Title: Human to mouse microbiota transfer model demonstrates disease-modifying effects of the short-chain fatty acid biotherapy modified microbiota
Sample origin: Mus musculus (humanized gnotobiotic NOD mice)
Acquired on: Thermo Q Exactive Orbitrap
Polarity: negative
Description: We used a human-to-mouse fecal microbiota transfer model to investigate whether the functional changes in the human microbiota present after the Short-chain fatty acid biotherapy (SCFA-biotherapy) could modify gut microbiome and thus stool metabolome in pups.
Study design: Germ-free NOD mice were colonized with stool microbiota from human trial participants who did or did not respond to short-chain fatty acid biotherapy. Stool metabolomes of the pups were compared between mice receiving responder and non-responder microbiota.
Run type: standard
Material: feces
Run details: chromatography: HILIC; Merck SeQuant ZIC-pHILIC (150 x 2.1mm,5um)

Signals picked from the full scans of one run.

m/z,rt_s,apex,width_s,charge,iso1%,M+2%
90.965,1524,3.7e4,33,-,-,-
281.872,1524,3.2e4,12,-,-,-
90.978,1525,3.3e4,41,-,-,-
594.743,1525,3.2e4,27,-,-,-
600.734,1528,2.8e4,10,-,-,-
229.887,1529,4.0e4,27,-,-,-
133.018,1529,3.2e4,142,-,-,-
423.804,1529,2.9e4,48,-,-,-
300.854,1530,3.1e4,90,-,-,-
386.836,1534,2.9e4,16,-,-,-
158.976,1536,6.9e4,454,-,-,-
253.902,1536,3.3e4,33,-,-,-
570.748,1536,3.2e4,23,-,-,-
503.795,1538,3.2e4,11,-,-,-
90.965,1542,3.7e4,24,-,-,-
376.839,1543,3.3e4,30,-,-,-
483.800,1544,3.4e4,29,-,-,-
378.830,1548,3.0e4,153,-,-,-
238.907,1551,9.7e4,230,-,-,-
90.977,1551,3.4e4,27,-,-,-
288.901,1552,4.0e4,100,-,-,-
282.870,1553,1.3e5,351,-,-,-
456.791,1553,3.3e4,53,-,-,-
299.857,1554,5.3e4,92,-,-,-
150.959,1554,5.2e4,356,-,-,-
361.839,1554,3.9e4,51,-,-,-
580.740,1554,2.9e4,22,-,-,-
90.979,1555,4.7e4,43,-,-,-
332.843,1556,9.0e4,111,-,-,-
295.378,1556,3.5e4,90,-,-,-
382.816,1557,5.8e4,60,-,-,-
90.965,1558,3.8e4,32,-,-,-
505.768,1559,3.7e4,18,-,-,-
186.921,1560,3.7e4,111,-,-,-
319.874,1561,2.9e4,50,-,-,-
440.817,1563,3.0e4,105,-,-,-
230.911,1563,7.3e4,295,-,-,-
92.975,1563,3.7e4,257,-,-,-
506.766,1563,3.2e4,9,-,-,-
538.753,1564,3.8e4,88,-,-,-
208.929,1565,3.6e4,91,-,-,-
354.873,1566,2.9e4,128,-,-,-
249.883,1567,1.1e5,134,-,-,-
92.967,1567,4.2e4,399,-,-,-
608.724,1567,3.1e4,18,-,-,-
389.845,1567,3.0e4,50,-,-,-
522.778,1567,3.0e4,22,-,-,-
90.961,1568,5.1e4,22,-,-,-
558.750,1570,4.0e4,85,-,-,-
311.865,1570,3.1e4,68,-,-,-
204.932,1571,6.7e4,213,-,-,-
533.774,1571,3.7e4,17,-,-,-
452.785,1571,2.9e4,54,-,-,-
397.833,1573,8.4e4,113,-,-,-
497.779,1573,4.3e4,108,-,-,-
561.757,1573,3.3e4,26,-,-,-
650.711,1573,2.8e4,30,-,-,-
178.951,1574,9.3e4,348,-,-,-
653.716,1574,3.2e4,34,-,-,-
222.930,1575,1.0e5,200,-,-,-
314.881,1575,6.9e4,354,-,-,-
455.794,1576,5.3e4,120,-,-,-
413.808,1576,2.8e4,148,-,-,-
396.827,1577,5.7e4,106,-,-,-
149.963,1578,5.3e4,250,-,-,-
544.770,1580,3.2e4,11,-,-,-
385.824,1581,9.0e4,111,-,-,-
234.908,1581,3.4e4,117,-,-,-
398.829,1581,3.0e4,47,-,-,-
630.714,1582,3.3e4,22,-,-,-
365.843,1583,3.0e4,13,-,-,-
675.707,1583,2.9e4,14,-,-,-
405.821,1584,8.2e4,141,-,-,-
426.812,1584,3.0e4,7,-,-,-
330.856,1585,5.4e4,92,-,-,-
611.732,1585,3.0e4,6,-,-,-
345.352,1585,3.0e4,49,-,-,-
160.936,1586,4.7e4,470,-,-,-
600.735,1586,3.7e4,21,-,-,-
361.839,1586,3.4e4,41,-,-,-
306.870,1586,3.1e4,29,-,-,-
253.903,1587,3.8e4,19,-,-,-
90.977,1587,3.4e4,15,-,-,-
592.743,1587,3.2e4,5,-,-,-
561.756,1589,3.7e4,29,-,-,-
90.980,1590,4.8e4,9,-,-,-
485.772,1591,3.1e4,17,-,-,-
352.839,1592,9.0e4,221,-,-,-
519.771,1592,2.9e4,80,-,-,-
94.964,1594,1.2e5,438,-,-,-
90.979,1594,3.5e4,37,-,-,-
348.856,1594,3.1e4,54,-,-,-
231.914,1595,3.0e4,25,-,-,-
435.798,1598,5.7e4,57,-,-,-
611.731,1598,3.2e4,16,-,-,-
634.727,1598,3.0e4,22,-,-,-
320.897,1598,2.9e4,289,-,-,-
439.815,1598,4.1e4,30,-,-,-
184.938,1598,4.1e4,61,-,-,-
141.966,1598,3.5e4,111,-,-,-
